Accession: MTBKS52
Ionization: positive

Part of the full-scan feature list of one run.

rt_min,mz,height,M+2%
0.25,158.964,5.4e1,-
0.70,111.011,2.9e2,-
0.70,640.887,2.5e2,-
0.70,639.889,2.1e2,-
0.70,638.889,1.9e2,-
0.70,641.884,1.9e2,-
0.70,128.022,1.8e2,-
0.70,243.023,1.7e2,-
0.70,224.996,1.6e2,-
0.70,413.887,1.3e2,-
0.70,384.930,1.3e2,-
0.70,170.071,1.2e2,-
0.70,671.840,9.7e1,-
0.70,127.027,6.8e1,-
0.70,411.927,6.1e1,-
0.70,386.925,5.3e1,-
0.71,223.991,4.3e2,-
0.71,182.966,3.2e2,-
0.71,112.008,2.7e2,-
0.71,129.040,2.7e2,-
0.71,225.991,1.6e2,-
0.71,140.965,1.3e2,-
0.71,114.990,1.2e2,-
0.71,213.920,1.2e2,-
0.71,151.039,1.2e2,-
0.71,414.889,8.1e1,-
0.71,202.978,8.1e1,-
0.71,270.951,7.6e1,-
0.71,670.843,6.7e1,-
0.72,200.977,2.1e2,-
0.72,383.936,1.1e2,-
0.72,184.965,1.1e2,-
0.72,524.910,6.7e1,-
0.72,245.025,6.7e1,-
0.72,269.956,6.0e1,-
0.72,299.908,5.5e1,-
0.77,1032.533,1.0e2,-
0.78,710.663,2.8e2,-
0.78,778.649,1.3e2,-
0.78,864.603,9.7e1,-
0.78,1124.470,8.2e1,-
0.78,1123.483,6.3e1,-
0.79,290.848,2.8e3,-
0.79,542.732,1.7e3,60
0.79,206.883,1.6e3,-
0.79,458.772,1.3e3,-
0.79,292.851,1.0e3,-
0.79,460.772,6.6e2,-
0.79,208.888,6.2e2,-
0.79,526.763,3.4e2,-
0.79,626.698,3.0e2,-
0.79,794.621,3.0e2,-
0.79,374.815,2.6e2,-
0.79,442.801,2.5e2,-
0.79,962.546,2.4e2,-
0.79,878.582,2.4e2,-
0.79,964.549,2.4e2,-
0.79,796.621,2.1e2,-
0.79,274.880,2.0e2,-
0.79,1046.509,1.9e2,-
0.79,1132.468,1.8e2,-
0.79,528.761,1.7e2,-
0.79,291.857,1.4e2,-
0.79,1216.433,1.4e2,-
0.79,1030.536,1.1e2,-
0.79,780.640,9.7e1,-
0.79,444.800,9.4e1,-
0.79,1114.494,8.1e1,-
0.79,1089.493,8.0e1,-
0.79,1200.467,7.9e1,-
0.79,1218.422,7.7e1,-
0.79,1382.361,7.5e1,-
0.79,1174.453,7.2e1,-
0.79,190.917,7.2e1,-
0.79,1298.394,7.1e1,-
0.79,1165.460,7.1e1,-
0.79,1292.401,7.0e1,-
0.79,1118.487,5.9e1,-
0.79,1336.374,5.3e1,-
0.79,1290.402,5.2e1,-
0.79,122.924,9.8e2,-
0.79,124.925,2.3e2,-
0.79,712.663,2.3e2,-
0.79,1006.519,1.0e2,-
0.81,112.899,1.6e2,-
0.82,185.036,3.6e2,-
0.82,212.854,2.8e2,-
0.82,171.020,1.2e2,-
0.82,105.112,8.7e1,-
0.83,134.047,1.1e2,-
0.85,148.060,5.1e2,-
0.85,130.050,3.8e2,-
0.85,104.072,1.5e2,-
0.85,102.056,9.5e1,-
0.85,149.067,7.7e1,-
0.86,147.078,3.0e2,-
0.88,219.030,1.3e2,-
0.89,455.119,5.0e2,-
0.89,197.012,6.7e1,-
0.90,138.057,1.4e2,-
0.90,293.067,6.0e2,-
0.92,116.070,3.6e2,-
0.92,161.096,7.3e1,-
0.93,490.187,2.3e2,-
0.93,384.087,9.3e1,-
0.94,543.135,8.6e2,15
0.94,325.116,8.0e2,-
0.94,343.129,3.8e2,-
0.94,127.040,3.8e2,-
0.94,145.052,2.5e2,-
0.94,335.069,2.5e2,-
0.94,365.110,2.2e2,-
0.94,289.099,1.7e2,-
0.94,163.063,1.4e2,-
0.94,123.057,7.8e1,-
0.94,109.030,6.8e1,-
0.94,1209.380,6.3e1,-
0.94,259.090,5.6e1,-
0.94,115.042,5.4e1,-
0.95,276.123,4.7e2,-
0.95,348.072,2.4e2,-
0.96,382.085,6.9e2,-
0.96,383.084,5.3e2,-
0.96,738.157,2.0e2,-
0.96,489.194,1.3e2,-
0.96,712.205,1.1e2,-
0.96,541.144,8.4e1,-
0.96,883.258,8.2e1,-
0.96,306.133,7.0e1,-
0.96,1407.441,6.8e1,-
0.96,783.219,6.0e1,-
0.96,514.134,6.0e1,-
0.96,1080.271,5.6e1,-
0.96,381.072,2.6e3,-
0.96,723.203,3.0e2,-
0.96,1065.319,1.3e2,-
0.96,476.168,1.2e2,-
0.96,396.040,9.1e1,-
0.96,576.104,8.5e1,-
0.96,558.093,6.6e1,-
0.96,725.200,5.7e1,-
0.97,776.125,6.5e1,-
0.98,263.021,3.1e2,-
1.00,275.998,5.8e1,-
1.01,460.207,7.3e1,-
1.07,185.010,7.2e1,-
1.16,276.127,7.2e1,-
1.19,263.019,8.0e1,-
1.25,152.060,5.7e1,-
1.28,118.088,9.8e1,-
1.30,348.075,2.7e2,-
1.30,277.036,6.2e1,-
1.34,185.011,2.4e2,-
1.40,141.962,6.3e1,-
1.42,150.061,1.3e2,-
1.43,133.034,5.7e1,-
1.46,461.984,9.0e1,-
1.46,320.149,5.6e1,-
1.47,169.015,3.2e2,-
1.47,242.994,1.8e2,17
1.47,462.985,1.3e2,-
1.47,222.068,1.0e2,-
1.47,113.026,9.3e1,-
1.47,143.036,9.0e1,-
1.47,673.178,8.4e1,-
1.47,141.020,7.7e1,-
1.47,125.027,6.9e1,-
1.48,222.064,8.9e1,-
1.49,437.983,2.5e2,-
1.49,393.989,2.3e2,6
1.49,438.987,2.0e2,-
1.49,139.005,1.8e2,-
1.49,111.010,6.5e1,-
1.50,129.020,2.1e2,-
1.50,157.018,7.0e1,-
1.51,155.036,6.7e1,-
1.51,201.041,5.5e1,-
1.62,141.963,7.4e1,-
1.67,322.092,6.1e1,-
1.70,322.089,6.6e1,-
1.83,113.036,1.8e2,-
1.88,182.082,4.3e2,-
1.88,165.056,2.7e2,-
1.88,136.079,1.4e2,-
1.89,307.085,1.3e2,-
1.89,101.025,1.3e2,-
1.89,346.064,9.7e1,-
1.89,408.008,8.0e1,-
1.96,132.104,2.3e2,-
1.97,136.061,2.9e2,-
1.98,269.112,4.7e2,-
1.98,136.064,3.5e2,-
2.05,132.102,3.8e2,-
2.05,152.059,5.7e1,-
2.42,328.203,5.1e1,-
2.55,166.086,5.2e2,-
2.55,120.081,3.9e2,-
2.55,167.093,8.0e1,-
2.65,141.964,6.9e1,-
2.65,370.005,5.2e1,-
2.71,441.154,1.4e2,-
2.83,141.964,6.5e1,-
2.85,203.142,5.3e1,-
2.86,141.961,7.6e1,-
2.93,342.218,7.1e1,-
2.93,319.137,7.0e1,-
3.09,235.148,1.2e2,-
3.20,188.071,4.4e2,-
3.20,205.100,2.0e2,-
3.22,307.174,5.2e1,-
3.22,483.052,5.1e1,-
3.23,406.137,6.9e1,-
3.35,231.175,9.6e1,-
3.37,177.056,2.7e2,-
3.55,177.056,1.2e2,-
3.60,581.153,1.9e3,9
3.65,325.112,7.3e1,-
3.69,611.168,1.9e2,-
3.69,113.966,5.4e1,-
3.71,581.157,3.1e2,-
3.80,582.158,1.8e3,8
3.80,613.149,1.2e2,-
3.80,608.113,7.4e1,-
3.80,681.084,5.1e1,-
3.81,580.147,1.3e2,-
3.81,579.137,7.8e1,-
3.81,634.064,5.5e1,-
3.88,565.156,2.5e3,9
3.88,547.151,5.9e1,-
3.91,209.157,1.4e2,-
3.91,442.134,5.7e1,-
3.92,611.162,2.9e3,9
3.92,664.078,9.5e1,-
3.92,610.156,6.6e1,-
3.92,449.113,5.9e1,-
3.93,664.084,6.8e1,-
3.98,565.158,6.2e2,10
3.99,595.174,7.0e1,-
4.00,158.965,6.6e1,-
4.06,565.138,6.0e3,-
4.06,566.160,2.9e3,7
4.06,547.143,1.9e2,-
4.06,1129.311,1.5e2,-
4.06,1693.459,6.8e1,-
4.06,619.079,5.9e1,19
4.06,665.079,5.8e1,-
4.07,1182.231,8.8e1,-
4.07,618.070,7.7e1,-
4.08,664.079,6.6e1,-
4.08,592.120,6.0e1,-
4.08,587.147,5.7e1,-
4.12,449.100,2.9e3,-
4.12,450.114,9.3e2,-
4.12,448.104,1.6e2,-
4.15,565.155,2.5e3,-
4.18,113.967,5.2e1,-
4.19,141.963,7.1e1,-
4.23,463.120,2.4e3,-
4.23,445.118,2.0e2,-
4.24,236.183,3.1e2,-
4.28,596.174,3.1e3,8
4.28,648.087,2.0e2,-
4.28,649.088,1.8e2,-
4.28,1242.242,1.1e2,46
4.29,617.154,7.1e1,-
4.29,434.123,6.0e1,-
4.33,480.225,9.1e1,-
4.34,113.967,6.4e1,-
4.34,158.967,5.7e1,-
4.35,579.176,1.4e2,-
4.38,105.035,7.1e1,-
4.39,757.202,9.4e2,13
4.39,565.162,1.5e2,-
4.39,179.075,1.3e2,-
4.41,625.178,3.3e3,9
4.41,787.211,1.3e3,13
4.45,535.148,3.6e2,-
4.53,579.179,5.4e1,-
4.55,433.112,1.5e3,-
4.55,434.121,4.4e2,-
4.57,609.189,1.7e2,-
4.58,757.207,1.2e2,-
4.59,579.170,5.7e1,-
4.62,347.174,5.9e1,-
4.63,595.170,5.2e1,-
4.66,757.206,5.5e1,-
4.69,447.118,3.3e3,-
4.69,448.134,1.3e3,-
4.69,429.121,5.1e2,8
4.69,946.171,1.2e2,-
4.69,469.121,6.2e1,-
4.69,501.048,5.6e1,-
4.69,500.038,5.4e1,-
4.71,463.126,7.8e2,-
4.72,639.195,7.2e1,-
4.74,271.066,7.4e1,-
4.74,669.168,6.1e1,-
4.79,158.965,7.8e1,-
4.85,477.137,2.5e3,-
4.85,801.228,8.8e2,-
4.85,741.207,1.6e3,11
4.85,459.134,1.8e2,-
4.85,969.284,1.7e2,-
4.85,333.095,1.4e2,-
4.86,493.131,3.0e3,-
4.86,331.076,2.1e3,-
4.86,332.087,5.6e2,-
4.86,495.146,2.6e2,-
4.86,1233.340,9.4e1,-
4.86,970.274,7.5e1,-
4.87,1263.346,1.9e2,-
4.87,330.075,5.2e1,-
4.88,771.219,4.8e3,11
4.88,825.136,7.0e1,23
4.89,824.128,6.0e1,-
4.90,655.192,1.2e2,-
4.91,302.085,8.6e1,-
4.92,301.075,5.0e2,-
4.92,463.126,3.2e2,-
4.94,113.967,6.7e1,-
4.97,182.196,6.8e1,-
5.03,639.200,2.2e2,-
5.05,609.188,1.1e2,-
5.07,689.213,1.1e2,-
5.09,577.160,2.2e2,10
5.09,347.085,5.6e1,-
5.12,741.205,2.6e2,15
5.15,771.217,1.9e2,-
5.15,772.237,5.6e1,-
5.20,515.250,5.0e1,-
5.27,113.969,5.9e1,-
5.29,493.135,1.5e3,-
5.29,985.272,6.4e1,-
5.31,689.211,1.8e2,-
5.32,463.130,2.4e2,7
5.33,113.967,6.7e1,-
5.50,158.965,9.3e1,-
5.71,515.256,8.0e1,-
5.72,579.135,2.6e3,10
5.72,578.132,8.1e1,-
5.72,673.078,7.6e1,-
5.72,1157.272,7.6e1,-
5.77,549.129,7.0e2,-
5.77,551.134,5.9e1,-
5.82,745.207,1.7e2,-
5.89,775.212,6.5e2,13
5.89,139.043,5.7e1,-
5.97,745.199,1.9e2,15
5.98,745.208,1.8e2,16
5.99,158.965,8.8e1,-
6.03,158.967,9.0e1,-
6.05,727.195,5.9e1,-
6.05,130.971,5.4e1,-
6.05,775.213,6.5e2,12
6.29,158.964,9.0e1,-
6.53,130.969,5.0e1,-
6.73,111.022,6.6e1,-
6.91,141.962,1.0e2,-
7.07,331.088,1.8e2,-
7.15,275.204,3.7e2,-
7.15,351.223,1.5e2,-
7.15,195.143,1.1e2,-
7.15,276.212,7.7e1,-
7.15,383.163,7.0e1,-
7.15,266.065,5.7e1,-
7.16,293.217,2.3e2,-
7.16,364.138,1.5e2,-
7.26,128.955,5.1e1,-
7.41,130.970,5.7e1,-
7.42,158.965,1.0e2,-
7.47,113.967,7.8e1,-
7.59,307.091,7.4e1,-
7.59,366.154,7.2e1,-
7.59,385.176,6.5e1,-
7.59,295.233,2.1e2,-
7.59,277.222,1.4e2,-
7.59,195.141,1.4e2,-
7.59,714.416,1.1e2,-
7.59,353.237,1.1e2,-
7.59,715.413,8.6e1,-
7.59,387.175,5.4e1,-
7.59,149.138,5.2e1,-
7.68,161.137,9.6e1,-
7.70,179.147,1.5e2,-
7.78,141.962,1.2e2,-
7.95,549.307,5.1e1,-
8.08,505.236,6.4e1,-
8.18,158.965,1.1e2,-
8.32,128.956,5.1e1,-
8.61,128.955,5.1e1,-
8.79,128.956,5.2e1,-
8.88,113.967,7.3e1,-
8.95,158.965,1.1e2,-
9.11,432.242,1.8e2,-
9.11,409.169,1.1e2,-
9.11,790.385,7.3e1,-
9.12,387.182,1.0e3,-
9.12,432.247,2.0e2,-
9.12,418.230,1.7e2,-
9.12,404.214,1.5e2,-
